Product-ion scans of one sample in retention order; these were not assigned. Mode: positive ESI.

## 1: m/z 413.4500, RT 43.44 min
Vs (> 50 %): [301.1832	395.3631]
S (20–50 %): [353.1716	396.4453]
M (5–20 %): [129.1198	171.0669	185.1612	211.1720	255.2413	266.0561	273.1963	281.1395	283.2530	285.3344	287.2493	302.2444	313.3254	326.3984	328.1684	329.2258	339.3434	355.1644	356.2307	357.3884	369.3102	371.3339	378.4212	404.3183]

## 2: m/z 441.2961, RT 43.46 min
Vs (> 50 %): [315.2810	381.3824	423.4211]
S (20–50 %): [301.2165	357.2713	383.4118	400.3869	424.4588]
M (5–20 %): [129.0940	215.1526	229.1033	241.1561	269.2544	283.2884	291.2904	293.0982	327.3896	335.2886	341.3309	343.2151	356.1443	364.7949	367.4380	382.4628	385.3213	397.0185	405.3039	433.1115]

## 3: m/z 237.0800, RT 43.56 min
Vs (> 50 %): [116.9680	195.0359]
M (5–20 %): [134.9785	237.0829]
W (≤ 5 %): [152.9890]

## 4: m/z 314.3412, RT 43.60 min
Vs (> 50 %): [296.3564]
W (≤ 5 %): [254.2281	297.2284]

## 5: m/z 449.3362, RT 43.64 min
Vs (> 50 %): [431.4805]
S (20–50 %): [270.3061	389.2460	432.3521]
M (5–20 %): [123.0498	347.3965	349.3443	351.3553	364.9584	381.2096	391.3001	393.3414	404.9573	413.4032	433.3991	440.2286]
W (≤ 5 %): [151.1320	209.1507	239.1776	291.1175	299.2505	305.1535	309.2845	319.3281	360.2159	373.2980	406.1527	407.2355]

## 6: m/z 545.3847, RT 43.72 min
Vs (> 50 %): [527.3551]
S (20–50 %): [485.3471	487.2836	528.3869]
M (5–20 %): [165.1622	191.2187	294.3465	309.3307	339.1819	355.2603	371.2324	385.1911	415.2033	425.5110	431.2090	444.1143	457.4680	460.1499	473.3274	486.2953	489.4839	490.2052	498.5774	502.4790	503.3635	509.3801	510.3393	529.7590]

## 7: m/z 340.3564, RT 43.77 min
Vs (> 50 %): [284.2849	340.3604]
M (5–20 %): [285.1252	322.2665	323.3292]
W (≤ 5 %): [268.2657	281.3519	298.3611]

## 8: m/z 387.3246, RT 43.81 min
Vs (> 50 %): [201.0764]
M (5–20 %): [173.1470	219.0680	243.1295	369.2870]
W (≤ 5 %): [201.9034	327.3128	331.2322	343.3391	370.4279]

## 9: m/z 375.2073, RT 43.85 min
Vs (> 50 %): [319.1451	375.2076]
M (5–20 %): [263.0828]

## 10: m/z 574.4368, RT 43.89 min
Vs (> 50 %): [487.4759	556.3459	557.4991]
S (20–50 %): [311.2550	312.2562	462.3634	488.9349	489.8301	490.4867	514.4203	515.5438	516.4329	538.1519	539.2877]
M (5–20 %): [149.1842	337.3609	379.3438	412.0613	413.4644	441.6929	469.3293	473.2970	501.4296	513.3483	528.5666	529.5480	531.2256	564.5394]

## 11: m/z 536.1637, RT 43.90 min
Vs (> 50 %): [281.0505	299.0610]
S (20–50 %): [149.0446	167.0551	344.9758	415.0357]
M (5–20 %): [221.0840	223.0632	239.0947	341.0170	359.0277]
W (≤ 5 %): [225.0426	355.0692	503.1028]

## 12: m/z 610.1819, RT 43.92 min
Vs (> 50 %): [285.0089	355.0692]
S (20–50 %): [149.0445	221.0839	239.0944	281.0507	299.0609]
M (5–20 %): [167.0550	225.0426	268.9781	344.9757	400.9835	415.0367	418.9940]
W (≤ 5 %): [91.0572	339.0367	359.0275]

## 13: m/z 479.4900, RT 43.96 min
Vs (> 50 %): [140.0933]
S (20–50 %): [461.3831]
M (5–20 %): [405.4817	419.3838	421.4286	462.4724]
W (≤ 5 %): [141.1091	423.4066	433.4911	434.4359	437.3760]

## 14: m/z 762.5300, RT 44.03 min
Vs (> 50 %): [183.9741	577.6799	744.6254]
S (20–50 %): [745.7526]
M (5–20 %): [185.0536	186.0577	424.4046	457.3520	479.3704	505.1188	507.3571	562.5580	576.9181	616.7319	621.6534	644.6524	664.6716	677.4647	678.0929	702.3201	703.4883	704.8673	727.1509]
W (≤ 5 %): [392.7395	578.4221	629.5483	688.7642	718.2900]

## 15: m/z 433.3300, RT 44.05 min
Vs (> 50 %): [127.0851	141.0645	289.1871	293.1780	415.3290	416.3718]
S (20–50 %): [85.0968	275.1136	307.1448	320.9927	323.0144	375.2933	377.3681]
M (5–20 %): [149.0425	167.0664	294.0137	313.3337	314.3671	335.3232	345.1742	347.9390	349.3762	373.1128	373.9803	376.2630	389.3270	402.8966	403.9815]

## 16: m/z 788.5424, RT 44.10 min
Vs (> 50 %): [433.2417	603.6382]
S (20–50 %): [184.0195	463.2947]
M (5–20 %): [185.0601	451.2657	703.3329	728.6440	770.5985	771.7043]
W (≤ 5 %): [399.2517	435.3993	461.5061	481.3141	522.4728	532.4568	629.6951	677.4799	690.6287	724.9178	727.3361	729.9058	730.8976	731.5925	744.3995	745.7278	754.6276]

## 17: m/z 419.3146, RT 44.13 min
Vs (> 50 %): [275.1336]
S (20–50 %): [127.1239]
M (5–20 %): [85.1052	148.9945	293.2074]
W (≤ 5 %): [401.3471]

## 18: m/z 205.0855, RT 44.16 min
Vs (> 50 %): [149.0519	163.1023	188.1154]
S (20–50 %): [147.0386	164.0036	177.1980	187.2258]
M (5–20 %): [123.0709	133.1585	135.1182	143.1182	145.1671	148.1587	149.9775	161.2080]
W (≤ 5 %): [90.1233	112.1476	115.1039	121.0401	125.1579	137.0267	188.9773]

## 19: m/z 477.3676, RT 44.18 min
Vs (> 50 %): [459.4126	460.3013]
M (5–20 %): [271.1524	337.1876	357.2548	379.4233	392.3874	393.2395	403.4045	415.3743	417.1354	418.1087	419.3325	420.0854	420.9970	431.4596	441.3343	458.3859	468.6844]
W (≤ 5 %): [151.1453	155.0932	213.1450	239.0805	377.2676	385.1769	401.2214	407.4847	414.2430]

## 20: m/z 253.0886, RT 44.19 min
Vs (> 50 %): [138.1112	180.1856	196.2088	235.2035]
S (20–50 %): [139.0957	153.1313	181.1758	195.0961	236.1632]
M (5–20 %): [140.1379	141.1081	154.1227	155.1819	193.2015	210.2291	211.0862]
W (≤ 5 %): [168.9517	194.1200	197.1429	207.1863]

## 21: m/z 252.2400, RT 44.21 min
Vs (> 50 %): [138.0566	180.1639]
S (20–50 %): [140.1452	153.1341]
M (5–20 %): [155.1085	195.1783]
W (≤ 5 %): [113.0957	210.1572	234.2106	235.2752]

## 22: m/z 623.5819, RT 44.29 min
Vs (> 50 %): [286.3194]
S (20–50 %): [547.6171]
M (5–20 %): [563.3342	565.5387	567.4989	605.4245	606.5242	614.8992]
W (≤ 5 %): [285.3244	343.1571	461.3654	476.6971	479.4310	507.0269	509.8949	511.3736	538.3774	546.4896	549.4606	551.7012	566.3618]

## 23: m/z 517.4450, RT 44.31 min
Vs (> 50 %): [405.3597]
M (5–20 %): [363.3439	499.4561	502.5048]
W (≤ 5 %): [406.2704	445.4679]

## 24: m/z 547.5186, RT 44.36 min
Vs (> 50 %): [210.1687	530.5789]
S (20–50 %): [227.2033]
M (5–20 %): [529.5297]
W (≤ 5 %): [209.1674	211.0050	285.3033	313.3439	462.4178	487.5017	489.3376	512.5949	513.4621	531.4590]

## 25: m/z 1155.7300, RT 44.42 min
Vs (> 50 %): [410.3760	740.6305	871.8597	1070.5498]
S (20–50 %): [733.9597	758.6432	829.4912	848.8308	912.6761	970.3212	1039.8153	1060.0741	1120.1495	1138.4958]
M (5–20 %): [694.2944	713.7426	795.4961	1005.8965	1068.8643	1095.8864]

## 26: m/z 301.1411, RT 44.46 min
Vs (> 50 %): [283.1288]
S (20–50 %): [240.2669]
M (5–20 %): [119.0152	135.1492	162.1316	169.0403	220.2048	228.1076	241.1290	255.2689	282.3228]
W (≤ 5 %): [138.9017	151.1772	191.0324	194.8910	199.1258	225.1306	292.8709]

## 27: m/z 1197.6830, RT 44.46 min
Vs (> 50 %): [336.0660]
S (20–50 %): [884.6058]
M (5–20 %): [132.9871	704.5424]
W (≤ 5 %): [226.0682	318.0558	722.5545]

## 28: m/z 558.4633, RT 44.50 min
Vs (> 50 %): [292.2375	540.5497	541.5142]
M (5–20 %): [293.3088	459.2464	473.3283	475.5178	498.2411	502.4596	504.7048	523.4941]
W (≤ 5 %): [474.2583	501.4525]

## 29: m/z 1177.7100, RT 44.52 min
Vs (> 50 %): [886.6115]
S (20–50 %): [885.6091]
M (5–20 %): [884.6067	1133.7142	1177.7053]
W (≤ 5 %): [723.5533	724.5620	1159.7039]

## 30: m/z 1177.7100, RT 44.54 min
Vs (> 50 %): [886.7766]
S (20–50 %): [885.7876]
M (5–20 %): [884.7627]
W (≤ 5 %): [887.6035	1133.9573	1159.9303]

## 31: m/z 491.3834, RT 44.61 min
Vs (> 50 %): [473.5792]
S (20–50 %): [431.2540	433.3910	474.4484]
M (5–20 %): [165.0343	252.3157	321.2970	371.3124	391.3828	406.3175	407.1861	417.3704	432.3304	434.3689	435.3819	447.1127	448.2605	449.4456	472.9672	483.1248]
W (≤ 5 %): [261.1207	333.2426	347.3629	361.7651	389.9868	392.3363	393.4331	456.4389]

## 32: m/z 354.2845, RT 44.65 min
Vs (> 50 %): [103.0814	175.0661]
S (20–50 %): [337.2762]
W (≤ 5 %): [118.1581]

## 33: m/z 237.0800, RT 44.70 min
Vs (> 50 %): [195.0359]
S (20–50 %): [116.9679]
M (5–20 %): [134.9785	237.0829]
W (≤ 5 %): [152.9890]

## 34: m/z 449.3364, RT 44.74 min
Vs (> 50 %): [431.4332]
S (20–50 %): [389.2336	391.4417]
M (5–20 %): [290.1865	351.3849	387.4098	393.3716	405.3897	407.4493	413.3437	432.3971	433.2558]
W (≤ 5 %): [151.0845	153.0173	163.1133	185.1227	207.2490	236.1603	239.1943	281.2133	291.3415	295.3327	301.1575	314.2917	323.3042	334.3784	373.4429	390.2134]

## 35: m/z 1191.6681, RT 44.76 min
Vs (> 50 %): [261.0275	542.2990]
S (20–50 %): [279.0382	900.5779]
M (5–20 %): [170.9962	321.0486	380.2472	1191.6648]
W (≤ 5 %): [158.9969	201.0063	392.2491	394.2601	434.2572	440.2660	452.2654	534.1130	662.3470]

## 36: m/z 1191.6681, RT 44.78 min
Vs (> 50 %): [900.7631]
S (20–50 %): [542.3711]
M (5–20 %): [780.6320	882.7883	1173.8380]
W (≤ 5 %): [662.4962	901.7158]

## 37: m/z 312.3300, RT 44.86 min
Vs (> 50 %): [294.3574]
S (20–50 %): [118.1359	253.2496	295.2700]
M (5–20 %): [135.8516	183.1857	210.1585	220.2137	252.0432	271.0292	276.3228	284.2079	296.1894]
W (≤ 5 %): [112.0342	159.1746	171.2197	188.1941	212.2389	227.2107	236.9875	250.2858	254.2790	256.2857	258.7660	270.2395]

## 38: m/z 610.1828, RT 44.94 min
Vs (> 50 %): [355.0692]
S (20–50 %): [221.0839	285.0089	299.0609]
M (5–20 %): [149.0445	167.0549	239.0944	281.0506	344.9756	400.9836	415.0352	418.9940]
W (≤ 5 %): [225.0425	373.0796	489.0549]

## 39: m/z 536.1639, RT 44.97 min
Vs (> 50 %): [281.0505	299.0611]
S (20–50 %): [149.0446	344.9758	415.0356]
M (5–20 %): [167.0550	221.0841	223.0630	239.0948	341.0170	359.0277]
W (≤ 5 %): [225.0427	355.0699	503.1063]

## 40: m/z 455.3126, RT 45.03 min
Vs (> 50 %): [437.4638]
S (20–50 %): [315.2611	371.3084	395.2991	411.3438	438.5183]
M (5–20 %): [189.1284	199.2020	203.2268	217.2057	245.2940	267.1920	287.2726	329.2902	334.1296	343.2664	353.3163	367.2729	368.4449	369.8796	393.9989	397.3825	399.4210	410.2364	419.3342	423.4689	427.4016	436.7682]

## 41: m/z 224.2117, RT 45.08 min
Vs (> 50 %): [124.0739	138.1104	152.1419]
S (20–50 %): [167.1537]
M (5–20 %): [125.1227	153.0994	164.0598	181.2134	182.2238	206.2231	207.1255]
W (≤ 5 %): [127.0591	136.0402	141.1643	148.1245	155.1864	165.1780	182.9522	197.2000]

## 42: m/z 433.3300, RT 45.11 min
Vs (> 50 %): [127.1546	141.0878	275.1393	289.0814]
S (20–50 %): [293.1293	307.2070	415.3738]
M (5–20 %): [148.9865	321.0673	322.9842	416.3710]
W (≤ 5 %): [83.1085	137.0842	167.0619	273.7337	293.9366	331.3629	335.3758	345.3218	363.3914	373.0009	375.3621	377.3950	387.4276	397.1547]

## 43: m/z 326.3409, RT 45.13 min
Vs (> 50 %): [284.1782	308.2572]
S (20–50 %): [309.2558]
M (5–20 %): [88.0929	99.0567	166.1322	205.1178	222.2612	242.0355	266.2257	267.1615	269.1768	270.2715	280.2359	281.1374	290.2981	291.3306	294.1887	298.3053]
W (≤ 5 %): [102.0561	150.1475	170.1589	177.2234	197.1951	199.2415	202.1364	224.2140	299.1930]

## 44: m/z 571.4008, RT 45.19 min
Vs (> 50 %): [552.5469	553.5193	554.5807	563.0605]
S (20–50 %): [371.2859	486.2065	511.4518	512.7064	513.4449]
M (5–20 %): [311.3419	318.1828	343.2918	372.2498	383.2831	399.3710	425.4304	450.4668	467.3274	468.3714	487.1608	510.2564	515.5083	520.2089	526.9062	530.7352	534.9686	535.7026	537.4247]

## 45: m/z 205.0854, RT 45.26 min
Vs (> 50 %): [149.0672]
S (20–50 %): [145.0480	163.9478	187.1942]
M (5–20 %): [104.0585	109.1022	121.1013	147.0330	148.1016	151.1096	163.1722	177.1274	181.9323	188.1734]
W (≤ 5 %): [83.0921	143.0472	162.2008]

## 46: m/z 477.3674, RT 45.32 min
Vs (> 50 %): [459.4229	460.3232]
S (20–50 %): [417.3288	419.4367]
M (5–20 %): [391.9323	393.2280	403.3877	413.3720	420.4114	421.4859	422.3444	431.3892	433.3704	442.4861	445.3363	469.0415]
W (≤ 5 %): [151.1262	211.1472	235.1685	307.3079	337.2270	349.2629	359.0974	365.4120	374.0553	401.3087	441.4504	450.3862]

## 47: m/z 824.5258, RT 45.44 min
Vs (> 50 %): [765.6772	806.7266]
S (20–50 %): [739.5574	763.9768	766.5762	807.6932]
M (5–20 %): [184.0629	306.1898	412.3840	496.5564	513.4033	534.9922	542.4865	597.4896	639.6760	641.9050	692.6407	694.0789	707.6603	722.7389	736.5000	737.7687	748.6848	764.7959	778.5518	781.8636	787.4789	789.7096]

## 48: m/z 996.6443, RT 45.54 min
Vs (> 50 %): [978.9138]
S (20–50 %): [492.6821	911.6426]
M (5–20 %): [509.0697	568.8943	639.9500	721.6581	792.6951	794.1228	816.7076	834.7633	838.2959	851.6934	852.6658	856.5100	857.5634	869.2065	877.7300	891.2186	895.4763	904.6525	905.5482	909.6975	935.6722	936.7214	953.5657	960.6039	961.8710]

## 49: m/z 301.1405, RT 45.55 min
Vs (> 50 %): [301.1407]
M (5–20 %): [282.3148]
W (≤ 5 %): [106.9127	133.9410	142.0466	189.2090	240.2311	245.0763	283.3185]

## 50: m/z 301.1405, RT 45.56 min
Vs (> 50 %): [282.3232	283.3539]
S (20–50 %): [284.2880]
M (5–20 %): [182.0425	216.9776	227.1373	241.1741	245.1741	255.1570	257.3060	258.2390	259.0365]
W (≤ 5 %): [113.1170	124.0031	127.0699	137.1450	140.1590	144.1652	175.0646	180.1901	181.0869	197.2014	199.2081	203.1771	237.1276	260.2499	273.3372	274.1941]

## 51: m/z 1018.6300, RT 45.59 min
Vs (> 50 %): [856.6954]
S (20–50 %): [857.6879]

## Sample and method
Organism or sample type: Homo sapiens
Instrument: LTQ Orbitrap Velos
Study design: Primary human airway epithelial cells were infected with icMERS-CoV or mock-infected and collected over a time course (0 to 48 h) for lipidomics. The design allows comparison of infected versus mock cells at matched time points.
Method: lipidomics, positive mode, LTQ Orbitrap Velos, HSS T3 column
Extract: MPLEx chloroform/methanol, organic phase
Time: 0 h
Material: primary human airway epithelial cells
Treatment: icMERS-CoV infection
Study: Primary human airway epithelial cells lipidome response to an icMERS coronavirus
